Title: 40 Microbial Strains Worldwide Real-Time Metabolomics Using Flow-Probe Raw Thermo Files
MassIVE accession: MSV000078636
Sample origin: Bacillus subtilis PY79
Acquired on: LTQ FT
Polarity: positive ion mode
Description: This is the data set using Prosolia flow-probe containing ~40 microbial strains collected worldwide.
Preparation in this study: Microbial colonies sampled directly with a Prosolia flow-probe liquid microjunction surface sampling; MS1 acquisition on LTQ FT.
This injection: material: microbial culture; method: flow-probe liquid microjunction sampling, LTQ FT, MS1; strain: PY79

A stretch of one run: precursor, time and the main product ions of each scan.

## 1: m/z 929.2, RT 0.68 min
MZ = [839.3, 840.1, 845.5, 846.1, 855.9, 862.0, 874.6, 877.1, 883.6, 884.5, 890.4, 898.8, 899.7, 900.9, 901.8, 903.1, 903.7, 906.7, 907.5, 908.5, 910.3, 911.5, 912.3, 912.9, 913.4, 914.3, 916.2, 916.9];
i = [221, 262, 123, 82, 81, 106, 58, 98, 70, 52, 58, 80, 69, 181, 109, 94, 91, 991, 1000, 63, 51, 86, 607, 431, 184, 69, 54, 108];

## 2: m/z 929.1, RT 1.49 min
MZ = [596.4, 810.3, 839.4, 840.1, 852.8, 855.5, 867.3, 868.3, 869.4, 870.0, 875.8, 877.3, 878.3, 885.5, 899.5, 900.9, 901.6, 904.0, 906.4, 907.2, 908.2, 910.5, 911.4, 912.3, 912.9, 913.5, 914.1, 917.0];
i = [33, 35, 243, 106, 23, 120, 24, 24, 47, 29, 21, 101, 26, 36, 48, 127, 59, 41, 297, 1000, 129, 98, 139, 191, 361, 158, 49, 80];

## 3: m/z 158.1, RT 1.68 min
MZ = [98.8, 112.0, 112.9, 113.9, 115.0, 130.9, 132.0, 139.0, 140.0];
i = [201, 335, 660, 1000, 74, 21, 173, 21, 202];

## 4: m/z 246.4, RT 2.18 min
MZ = [118.0, 129.1, 146.1, 157.1, 175.1, 183.1, 186.0, 199.1, 201.2, 205.1, 211.1, 227.3, 228.2, 229.2, 230.3];
i = [106, 91, 433, 37, 77, 31, 98, 241, 123, 78, 114, 69, 395, 1000, 96];

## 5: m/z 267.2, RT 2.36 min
MZ = [136.1, 208.2, 246.2, 248.2, 249.0, 250.1, 251.1, 252.0, 253.0, 254.0];
i = [62, 42, 55, 166, 795, 308, 1000, 166, 168, 41];

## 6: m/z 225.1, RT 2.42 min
MZ = [129.1, 178.0, 182.1, 183.1, 197.1, 206.0, 207.1, 208.1, 209.1, 211.0];
i = [89, 31, 93, 58, 52, 214, 326, 143, 1000, 262];

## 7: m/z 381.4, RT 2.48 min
MZ = [202.1, 219.0, 279.0, 307.2, 320.1, 321.1, 336.4, 337.3, 338.3, 351.2, 352.2, 354.1, 362.2, 363.2, 364.3, 373.4];
i = [1000, 52, 40, 21, 44, 116, 81, 77, 91, 98, 49, 91, 521, 581, 538, 21];

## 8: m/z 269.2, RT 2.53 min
MZ = [136.0, 168.1, 211.1, 225.2, 226.1, 233.1, 240.2, 241.1, 250.1, 251.2, 252.2, 253.1, 255.0];
i = [222, 68, 95, 41, 76, 60, 59, 40, 126, 1000, 415, 711, 30];

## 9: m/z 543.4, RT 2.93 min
MZ = [363.2, 381.2, 453.2, 454.1, 482.3, 483.2, 499.2, 524.3, 525.4, 526.4, 533.9];
i = [103, 245, 277, 43, 441, 542, 90, 700, 1000, 458, 109];

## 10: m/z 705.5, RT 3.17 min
MZ = [525.2, 543.3, 585.3, 644.4, 645.3, 646.4, 660.5, 686.4, 687.4, 688.3, 695.4];
i = [124, 311, 408, 271, 842, 276, 98, 255, 1000, 323, 53];

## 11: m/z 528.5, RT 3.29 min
MZ = [185.0, 203.1, 347.1, 348.1, 349.2, 365.1, 366.2, 367.3, 407.1, 408.2, 467.2, 468.2, 469.3, 497.4, 509.3, 510.2, 511.3];
i = [21, 21, 1000, 140, 33, 840, 132, 27, 48, 24, 763, 165, 38, 23, 289, 64, 27];

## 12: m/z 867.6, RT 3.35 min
MZ = [543.4, 585.3, 695.4, 705.3, 807.4, 808.4, 826.2, 845.5, 848.5, 849.5, 850.4, 851.5, 852.5];
i = [51, 66, 52, 614, 1000, 209, 125, 253, 156, 403, 457, 428, 53];

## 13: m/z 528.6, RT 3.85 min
MZ = [185.1, 347.2, 348.2, 349.2, 365.2, 366.2, 367.3, 437.3, 467.2, 468.2, 469.2, 509.2, 510.2, 511.3];
i = [21, 1000, 132, 29, 801, 109, 25, 20, 714, 146, 33, 280, 68, 25];

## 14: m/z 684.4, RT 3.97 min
MZ = [527.4, 536.3, 543.4, 563.2, 564.4, 624.4, 640.5, 647.5, 665.4, 666.4, 667.5, 668.5];
i = [372, 80, 77, 87, 47, 122, 245, 35, 756, 1000, 607, 150];

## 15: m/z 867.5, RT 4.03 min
MZ = [543.4, 687.4, 705.4, 706.4, 747.2, 807.4, 808.5, 822.6, 824.4, 839.5, 840.3, 845.0, 845.8, 848.4, 849.3, 850.3, 850.9, 851.8];
i = [71, 111, 389, 88, 72, 1000, 136, 82, 41, 190, 80, 39, 175, 168, 542, 163, 347, 358];

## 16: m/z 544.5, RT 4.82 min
MZ = [363.3, 365.3, 381.2, 423.1, 483.3, 484.2, 499.5, 513.1, 525.3, 526.3, 527.3];
i = [47, 740, 511, 207, 916, 163, 48, 291, 1000, 821, 445];

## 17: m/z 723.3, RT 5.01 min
MZ = [381.2, 602.3, 603.3, 662.0, 663.2, 678.4, 692.1, 693.3, 704.4, 705.4, 706.5];
i = [1000, 251, 145, 132, 287, 90, 85, 52, 958, 619, 185];

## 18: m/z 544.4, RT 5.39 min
MZ = [365.2, 381.2, 423.2, 483.3, 484.2, 499.3, 513.9, 525.3, 526.2, 527.4, 534.9];
i = [485, 335, 193, 1000, 261, 54, 68, 829, 580, 490, 62];

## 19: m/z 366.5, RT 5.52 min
MZ = [185.0, 203.0, 204.1, 275.2, 305.1, 306.2, 307.1, 335.3, 336.2, 347.1, 348.2, 349.2];
i = [39, 912, 70, 56, 1000, 128, 42, 80, 24, 790, 168, 51];

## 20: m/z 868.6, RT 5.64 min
MZ = [543.3, 585.4, 687.3, 705.4, 706.6, 707.5, 807.4, 808.5, 809.3, 834.5, 838.6, 839.6, 840.3, 842.8, 845.0, 845.7, 849.4, 850.4, 851.2, 852.3, 853.0];
i = [42, 65, 212, 386, 46, 22, 1000, 217, 106, 52, 23, 101, 137, 54, 20, 185, 352, 413, 778, 137, 22];

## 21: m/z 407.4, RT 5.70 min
MZ = [245.1, 257.2, 275.0, 287.0, 288.1, 299.0, 305.1, 317.1, 329.1, 330.1, 347.0, 348.1, 365.0, 378.3, 388.2, 389.2, 390.2, 398.0];
i = [141, 45, 33, 416, 58, 24, 48, 60, 249, 21, 1000, 137, 116, 22, 75, 341, 200, 26];

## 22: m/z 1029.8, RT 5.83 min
MZ = [705.5, 733.6, 849.5, 867.4, 969.4, 970.4, 1011.5, 1012.5];
i = [110, 37, 225, 598, 1000, 148, 329, 33];

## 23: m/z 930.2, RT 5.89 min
MZ = [678.4, 840.1, 840.8, 846.3, 870.4, 874.0, 884.0, 886.4, 900.2, 901.1, 907.0, 908.1, 910.8, 911.5, 912.5, 913.2, 914.9, 917.1];
i = [41, 132, 48, 31, 62, 57, 30, 34, 32, 69, 1000, 208, 71, 120, 328, 424, 90, 215];
